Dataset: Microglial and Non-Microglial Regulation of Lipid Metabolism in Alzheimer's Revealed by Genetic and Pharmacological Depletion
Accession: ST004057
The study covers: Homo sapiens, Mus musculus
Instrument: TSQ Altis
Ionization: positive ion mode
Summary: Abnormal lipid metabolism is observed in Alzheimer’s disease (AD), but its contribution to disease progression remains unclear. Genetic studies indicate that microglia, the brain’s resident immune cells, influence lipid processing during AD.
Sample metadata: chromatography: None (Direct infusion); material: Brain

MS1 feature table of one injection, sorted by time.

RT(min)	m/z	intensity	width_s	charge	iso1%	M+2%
5.40	888.7	3.7e5	23	-	-	-
5.40	721.3	3.7e5	42	-	-	-
5.40	976.0	3.4e5	7	-	-	-
5.40	629.8	3.3e5	22	-	-	-
5.40	709.8	3.0e5	21	-	-	-
5.40	688.7	2.9e5	13	-	-	-
5.40	632.8	2.8e5	4	-	-	-
5.42	699.8	3.7e5	4	-	-	-
5.42	655.6	3.6e5	12	-	-	-
5.42	643.6	3.3e5	13	-	-	-
5.42	927.6	3.2e5	15	-	-	-
5.42	609.8	3.2e5	6	-	-	-
5.42	720.2	2.3e5	7	-	-	-
5.43	616.4	3.4e5	6	-	-	-
5.43	930.9	3.3e5	21	-	-	-
5.43	674.8	3.2e5	8	-	-	-
5.43	705.9	3.0e5	33	-	-	-
5.43	687.9	2.6e5	13	-	-	-
5.43	814.9	2.5e5	7	-	-	-
5.44	785.8	3.6e5	13	-	-	-
5.44	969.7	3.1e5	11	-	-	-
5.44	676.9	3.0e5	15	-	-	-
5.44	799.8	2.7e5	7	-	-	-
5.44	675.8	2.5e5	5	-	-	-
5.46	864.1	3.3e5	7	-	-	-
5.46	713.0	2.9e5	35	-	-	-
5.46	718.4	2.7e5	21	-	-	-
5.47	747.8	3.5e5	24	-	-	-
5.47	992.1	3.2e5	5	-	-	-
5.47	640.0	3.0e5	25	-	-	-
5.47	657.8	2.9e5	21	-	-	-
5.48	762.7	3.7e5	6	-	-	-
5.48	934.1	3.6e5	17	-	-	-
5.48	998.4	3.4e5	33	-	-	-
5.48	602.1	3.1e5	7	-	-	-
5.48	915.8	2.9e5	16	-	-	-
5.48	884.9	2.9e5	11	-	-	-
5.48	891.0	2.3e5	6	-	-	-
5.50	702.8	3.2e5	16	-	-	-
5.50	772.0	2.1e5	4	-	-	-
5.51	752.7	3.6e5	8	-	-	-
5.51	671.5	3.6e5	315	-	-	-
5.51	913.1	3.5e5	18	-	-	-
5.51	660.4	3.4e5	21	-	-	-
5.51	981.6	3.4e5	25	-	-	-
5.51	842.6	3.4e5	7	1	73	-
5.51	634.7	3.0e5	10	-	-	-
5.52	918.7	3.0e5	10	-	-	-
5.52	721.7	3.0e5	7	-	-	-
5.52	749.8	2.9e5	11	-	-	-
5.52	868.8	2.9e5	6	-	-	-
5.52	995.8	2.8e5	3	-	-	-
5.54	945.4	3.7e5	30	-	-	-
5.54	936.8	3.6e5	10	-	-	-
5.54	933.0	3.4e5	51	-	-	-
5.54	666.3	3.3e5	54	-	-	-
5.54	868.1	3.2e5	10	-	-	-
5.54	688.3	2.8e5	34	-	-	-
5.54	678.1	2.8e5	8	-	-	-
5.54	911.7	2.7e5	9	-	-	-
5.54	954.8	2.5e5	6	-	-	-
5.55	753.3	3.4e5	20	-	-	-
5.55	652.5	3.2e5	4	-	-	-
5.55	626.3	3.1e5	9	-	-	-
5.55	963.1	3.1e5	15	-	-	-
5.55	655.9	3.0e5	6	-	-	-
5.55	744.1	2.7e5	15	-	-	-
5.56	984.2	3.7e5	9	-	-	-
5.56	703.9	3.5e5	4	-	-	-
5.56	898.2	3.4e5	6	-	-	-
5.56	703.1	3.4e5	10	-	-	-
5.56	676.1	3.4e5	26	-	-	-
5.56	861.0	3.3e5	6	-	-	-
5.56	672.7	3.1e5	10	-	-	-
5.56	716.8	3.1e5	12	-	-	-
5.56	711.3	2.9e5	5	-	-	-
5.56	921.0	2.5e5	15	-	-	-
5.58	730.8	3.5e5	22	-	-	-
5.58	641.9	3.3e5	22	-	-	-
5.59	623.4	3.8e5	16	-	-	-
5.59	733.7	3.6e5	11	-	-	-
5.59	746.3	3.5e5	14	-	-	-
5.59	845.2	3.3e5	16	-	-	-
5.59	699.6	3.2e5	17	-	-	-
5.59	995.3	3.2e5	8	-	-	-
5.59	677.7	3.2e5	15	-	-	-
5.59	683.7	3.1e5	11	-	-	-
5.59	987.7	3.1e5	23	-	-	-
5.59	714.8	3.0e5	7	-	-	-
5.59	670.8	3.0e5	5	-	-	-
5.59	674.3	2.6e5	15	-	-	-
5.60	975.2	3.6e5	57	-	-	-
5.60	749.5	3.4e5	15	-	-	-
5.60	959.2	3.1e5	33	-	-	-
5.62	668.1	3.1e5	21	-	-	-
5.62	972.8	3.0e5	10	-	-	-
5.62	992.1	2.6e5	4	-	-	-
5.63	632.7	3.8e5	18	-	-	-
5.63	696.9	3.6e5	18	-	-	-
5.63	645.2	3.5e5	28	-	-	-
5.63	714.0	3.4e5	26	-	-	-
5.63	661.7	3.3e5	19	-	-	-
5.63	648.0	3.2e5	11	-	-	-
5.63	702.6	3.2e5	6	-	-	-
5.63	658.1	3.1e5	15	-	-	-
5.63	866.8	3.0e5	4	-	-	-
5.64	662.8	3.5e5	17	-	-	-
5.64	625.9	3.4e5	23	-	-	-
5.64	732.9	3.3e5	10	-	-	-
5.64	623.8	3.1e5	5	-	-	-
5.64	998.9	3.0e5	14	-	-	-
5.64	621.9	2.9e5	30	-	-	-
5.66	608.8	3.6e5	27	-	-	-
5.66	943.2	3.2e5	24	-	-	-
5.66	619.8	3.2e5	13	-	-	-
5.66	666.7	3.1e5	10	-	-	-
5.67	930.3	3.7e5	60	-	-	-
5.67	627.0	3.6e5	23	-	-	-
5.67	990.1	3.4e5	19	-	-	-
5.67	606.4	3.4e5	15	-	-	-
5.67	703.5	3.4e5	6	-	-	-
5.67	648.8	3.4e5	11	-	-	-
5.67	654.1	3.3e5	30	-	-	-
5.67	686.7	3.2e5	12	-	-	-
5.67	989.5	3.0e5	10	-	-	-
5.67	719.8	2.6e5	22	-	-	-
5.67	982.9	2.3e5	6	-	-	-
5.68	977.4	3.3e5	32	-	-	-
5.68	909.9	3.1e5	8	-	-	-
5.68	884.9	2.9e5	6	-	-	-
5.68	772.0	2.8e5	6	-	-	-
5.68	720.3	2.7e5	5	-	-	-
5.68	917.0	2.4e5	12	-	-	-
5.70	928.1	3.7e5	21	1	90	-
5.71	608.3	3.6e5	35	-	-	-
5.71	704.8	3.5e5	8	-	-	-
5.71	891.1	3.1e5	19	-	-	-
5.71	961.8	2.8e5	12	-	-	-
5.71	990.9	2.8e5	23	-	-	-
5.71	888.9	2.5e5	10	-	-	-
5.72	717.7	3.7e5	7	-	-	-
5.72	946.2	3.5e5	17	-	-	-
5.72	994.4	3.5e5	293	-	-	-
5.72	750.8	3.3e5	18	-	-	-
5.72	758.2	3.1e5	10	-	-	-
5.74	601.0	3.7e5	18	-	-	-
5.74	712.5	3.6e5	20	-	-	-
5.74	871.9	3.5e5	6	-	-	-
5.74	911.7	3.1e5	9	-	-	-
5.74	936.9	2.9e5	11	-	-	-
5.74	887.0	2.8e5	17	-	-	-
5.74	727.8	2.6e5	9	-	-	-
5.75	978.8	3.7e5	38	-	-	-
5.75	625.1	3.7e5	19	-	-	-
5.75	675.0	3.6e5	26	-	-	-
5.75	931.1	3.6e5	15	-	-	-
5.75	919.7	2.7e5	15	-	-	-
5.76	919.3	3.8e5	295	-	-	-
5.76	682.8	3.3e5	8	-	-	-
5.76	935.8	2.9e5	17	-	-	-
5.76	927.2	2.9e5	18	-	-	-
5.76	942.8	2.8e5	14	-	-	-
5.78	731.4	3.6e5	55	-	-	-
5.78	729.7	2.9e5	14	-	-	-
5.78	658.9	2.5e5	8	-	-	-
5.79	995.5	3.6e5	18	-	-	-
5.79	983.9	3.1e5	12	-	-	-
5.79	747.0	2.9e5	7	-	-	-
5.79	756.0	2.9e5	18	-	-	-
5.79	690.9	2.8e5	6	-	-	-
5.80	777.1	3.6e5	19	-	-	-
5.80	828.8	3.5e5	11	-	-	-
5.80	847.1	3.4e5	7	-	-	-
5.80	646.5	3.4e5	16	-	-	-
5.80	668.5	3.1e5	20	-	-	-
5.80	634.3	2.8e5	21	-	-	-
5.80	718.7	2.8e5	22	-	-	-
5.82	683.8	3.6e5	11	-	-	-
5.82	924.1	3.2e5	12	-	-	-
5.82	957.8	3.2e5	32	-	-	-
5.82	828.0	2.5e5	14	-	-	-
5.83	684.8	3.7e5	28	-	-	-
5.83	773.5	3.5e5	20	-	-	-
5.83	734.2	3.5e5	13	-	-	-
5.83	775.2	3.4e5	9	-	-	-
5.83	726.8	3.3e5	39	-	-	-
5.83	622.3	3.2e5	308	-	-	-
5.85	777.5	3.4e5	15	-	-	-
5.85	730.9	3.4e5	10	-	-	-
5.85	913.1	3.4e5	5	-	-	-
5.85	859.8	3.2e5	17	-	-	-
5.85	927.8	3.0e5	6	-	-	-
5.85	715.1	2.7e5	17	-	-	-
5.86	932.1	3.3e5	9	-	-	-
5.86	994.7	3.2e5	17	-	-	-
5.86	606.0	3.1e5	18	-	-	-
5.86	985.8	3.0e5	5	-	-	-
5.86	746.1	2.9e5	4	-	-	-
5.87	892.6	3.8e5	4	-	-	-
5.87	624.2	3.4e5	34	-	-	-
5.87	714.2	3.3e5	10	-	-	-
5.87	665.9	2.9e5	18	-	-	-
5.89	614.4	3.7e5	30	-	-	-
5.89	951.9	3.4e5	15	-	-	-
5.89	917.6	3.3e5	35	-	-	-
5.89	649.9	3.3e5	22	-	-	-
5.89	941.9	3.2e5	11	-	-	-
5.89	686.2	3.2e5	25	-	-	-
5.89	601.7	3.1e5	24	-	-	-
5.89	790.9	3.0e5	5	-	-	-
5.90	970.7	3.7e5	29	-	-	-
5.90	863.6	3.7e5	12	-	-	-
5.90	719.5	3.5e5	299	-	-	-
5.90	750.1	3.4e5	18	-	-	-
5.90	755.1	3.2e5	8	-	-	-
5.90	829.8	3.0e5	17	-	-	-
5.90	717.3	2.8e5	26	-	-	-
5.90	619.8	2.2e5	5	-	-	-
5.91	746.6	3.7e5	29	-	-	-
5.93	730.4	3.6e5	20	-	-	-
5.93	901.9	3.5e5	16	-	-	-
5.93	760.0	3.1e5	14	-	-	-
5.93	982.1	2.9e5	7	-	-	-
5.94	632.6	3.5e5	6	-	-	-
5.94	926.1	3.2e5	11	-	-	-
5.94	760.4	3.0e5	13	-	-	-
5.95	748.0	3.4e5	12	-	-	-
5.95	991.5	3.2e5	40	-	-	-
5.95	987.0	3.1e5	13	-	-	-
5.95	703.8	3.1e5	22	-	-	-
5.95	964.8	3.0e5	10	-	-	-
5.95	718.9	2.7e5	10	-	-	-
5.97	907.4	3.8e5	47	-	-	-
5.97	980.1	3.1e5	10	-	-	-
5.97	761.8	3.0e5	33	-	-	-
5.97	644.3	2.8e5	19	-	-	-
5.98	997.7	3.4e5	30	-	-	-
5.98	715.9	3.0e5	5	-	-	-
5.98	643.6	3.0e5	10	-	-	-
5.99	913.5	3.6e5	37	-	-	-
5.99	922.0	3.5e5	18	-	-	-
5.99	606.2	3.4e5	31	-	-	-
5.99	924.8	3.3e5	47	-	-	-
5.99	646.0	3.0e5	17	-	-	-
5.99	844.0	3.0e5	6	-	-	-
5.99	949.1	2.6e5	5	-	-	-
5.99	776.9	2.5e5	4	-	-	-
6.01	910.0	3.8e5	5	1	90	-
6.01	676.9	3.5e5	10	-	-	-
6.01	871.9	3.5e5	7	-	-	-
6.01	900.8	3.4e5	6	-	-	-
6.01	623.0	3.4e5	53	-	-	-
6.01	827.9	3.3e5	10	-	-	-
6.01	732.1	3.2e5	6	-	-	-
6.01	989.2	3.0e5	6	-	-	-
6.01	713.6	2.9e5	20	-	-	-
6.01	718.2	2.7e5	14	-	-	-
6.01	955.8	2.5e5	11	-	-	-
6.02	642.8	3.2e5	8	-	-	-
6.02	844.7	3.0e5	22	-	-	-
6.02	605.7	2.6e5	14	-	-	-
6.02	815.8	2.3e5	12	-	-	-
6.03	603.6	3.7e5	13	-	-	-
6.03	607.8	3.5e5	14	-	-	-
6.03	602.7	3.4e5	12	-	-	-
6.03	997.3	3.3e5	36	-	-	-
6.03	975.7	3.3e5	6	-	-	-
6.03	745.4	3.2e5	59	-	-	-
6.03	689.9	2.9e5	21	-	-	-
6.05	689.4	3.7e5	22	-	-	-
6.05	758.0	3.6e5	15	-	-	-
6.05	955.2	3.6e5	26	-	-	-
6.05	887.9	3.4e5	19	-	-	-
6.05	996.9	3.4e5	14	-	-	-
6.05	935.7	3.4e5	6	-	-	-
6.05	843.0	3.3e5	65	-	-	-
6.05	675.8	3.1e5	21	-	-	-
6.05	748.9	3.0e5	5	-	-	-
6.06	616.8	3.1e5	4	-	-	-
6.06	604.1	3.0e5	7	-	-	-
6.06	650.7	3.0e5	6	-	-	-
6.07	878.0	3.7e5	5	1	84	-
6.07	797.0	3.6e5	8	-	-	-
6.07	867.0	3.6e5	9	-	-	-
6.07	931.1	3.5e5	23	-	-	-
6.07	633.6	3.5e5	7	-	-	-
6.07	667.2	3.4e5	23	-	-	-
6.07	688.4	3.4e5	14	-	-	-
6.09	760.2	3.3e5	5	-	-	-
6.09	955.9	2.8e5	6	-	-	-
6.09	708.9	2.7e5	11	-	-	-
6.10	676.4	3.7e5	34	-	-	-
6.10	981.7	3.5e5	27	-	-	-
6.10	752.0	3.5e5	8	-	-	-
6.10	729.1	3.4e5	5	-	-	-
6.10	898.1	3.2e5	7	-	-	-
6.10	637.8	3.0e5	6	-	-	-
6.10	732.1	2.9e5	21	-	-	-
6.11	672.5	3.7e5	20	-	-	-
6.11	829.5	3.7e5	57	-	-	-
6.11	984.8	3.7e5	18	-	-	-
6.11	684.4	3.6e5	64	-	-	-
6.11	889.7	3.1e5	14	-	-	-
6.11	687.8	2.8e5	8	-	-	-
6.11	665.9	2.8e5	6	-	-	-
6.13	959.6	3.3e5	14	-	-	-
6.13	622.7	2.9e5	18	-	-	-
6.13	733.0	2.9e5	10	-	-	-
6.13	944.9	2.5e5	8	-	-	-
6.13	915.9	2.4e5	15	-	-	-
6.14	735.9	3.7e5	26	-	-	-
6.14	887.0	3.2e5	7	-	-	-
6.14	621.8	3.2e5	24	-	-	-
6.15	929.9	3.5e5	14	-	-	-
6.15	919.9	3.2e5	10	-	-	-
6.17	629.9	3.8e5	5	-	-	-
6.17	620.3	3.6e5	63	-	-	-
6.17	995.2	3.6e5	23	-	-	-
6.17	624.6	3.5e5	47	-	-	-
6.17	990.0	3.2e5	22	-	-	-
6.17	964.8	3.1e5	9	1	94	-
6.17	628.8	2.8e5	6	-	-	-
6.18	777.7	3.8e5	8	-	-	-
6.18	842.5	3.6e5	20	-	-	-
6.18	998.4	3.3e5	35	-	-	-
6.18	762.9	3.3e5	16	-	-	-
6.18	674.4	3.3e5	21	-	-	-
6.18	999.1	3.1e5	6	-	-	-
6.18	980.7	2.9e5	10	-	-	-
6.18	716.9	2.8e5	20	-	-	-
6.18	987.9	2.8e5	13	-	-	-
6.19	677.3	3.7e5	24	-	-	-
6.19	858.1	3.6e5	9	-	-	-
6.19	972.1	3.5e5	13	-	-	-
6.19	654.9	3.4e5	16	-	-	-
6.19	885.9	3.3e5	11	-	-	-
6.19	830.8	3.3e5	14	-	-	-
6.19	630.9	3.1e5	5	-	-	-
6.19	829.9	3.0e5	9	-	-	-
6.19	963.6	2.3e5	8	-	-	-
6.21	884.7	3.7e5	22	-	-	-
6.21	912.7	3.6e5	21	-	-	-
6.21	975.9	3.3e5	6	-	-	-
6.21	626.1	3.3e5	16	-	-	-
6.21	715.8	3.2e5	11	-	-	-
6.21	657.8	3.1e5	8	-	-	-
6.22	675.4	3.8e5	17	-	-	-
6.22	918.3	3.6e5	43	-	-	-
6.22	844.7	3.5e5	12	-	-	-
6.22	971.1	3.5e5	28	-	-	-
6.22	643.2	3.5e5	23	-	-	-
6.22	868.2	3.3e5	9	-	-	-
6.22	960.2	3.1e5	33	-	-	-
6.22	713.2	3.0e5	7	-	-	-
6.22	942.9	2.7e5	10	-	-	-
6.22	605.9	2.6e5	6	-	-	-
6.23	666.8	3.8e5	42	-	-	-
6.23	954.2	3.6e5	38	-	-	-
6.23	671.9	3.2e5	29	-	-	-
6.23	994.1	3.2e5	8	-	-	-
6.23	648.1	3.2e5	6	-	-	-
6.23	958.0	3.0e5	9	-	-	-
6.23	676.9	2.8e5	5	-	-	-
6.25	872.7	3.7e5	7	-	-	-
6.25	748.1	3.4e5	8	-	-	-
6.25	643.7	3.4e5	10	-	-	-
6.25	688.9	3.1e5	36	-	-	-
6.25	619.8	3.0e5	8	-	-	-
6.25	714.9	3.0e5	9	-	-	-
6.25	720.9	2.5e5	9	-	-	-
6.26	609.7	3.7e5	14	-	-	-
6.26	675.9	3.5e5	10	-	-	-
6.26	971.7	2.6e5	7	-	-	-
6.27	659.8	3.6e5	10	-	-	-
6.27	934.1	3.4e5	22	-	-	-
6.27	995.7	3.4e5	22	-	-	-
6.27	886.8	3.2e5	3	-	-	-
6.29	913.5	3.8e5	26	-	-	-
6.29	700.1	3.4e5	10	-	-	-
6.29	776.8	3.2e5	4	-	-	-
6.29	690.6	3.0e5	5	-	-	-
6.29	718.9	3.0e5	15	-	-	-
6.29	920.7	2.8e5	6	-	-	-
6.30	975.4	3.8e5	23	-	-	-
6.30	632.8	3.7e5	20	-	-	-
6.30	998.1	3.5e5	17	-	-	-
6.30	993.1	3.0e5	6	-	-	-
6.31	994.4	3.7e5	19	-	-	-
6.31	863.0	2.9e5	10	-	-	-
6.31	718.0	2.1e5	6	-	-	-
6.33	996.8	3.5e5	17	-	-	-
6.33	690.8	3.3e5	13	-	-	-
6.33	611.9	3.2e5	12	-	-	-
6.34	958.3	3.8e5	22	-	-	-
6.34	671.3	3.7e5	39	-	-	-
6.34	989.5	3.5e5	37	-	-	-
6.34	985.7	3.4e5	24	-	-	-
6.34	604.9	3.2e5	4	-	-	-
6.34	704.7	3.1e5	7	-	-	-
6.35	909.6	3.8e5	6	-	-	-
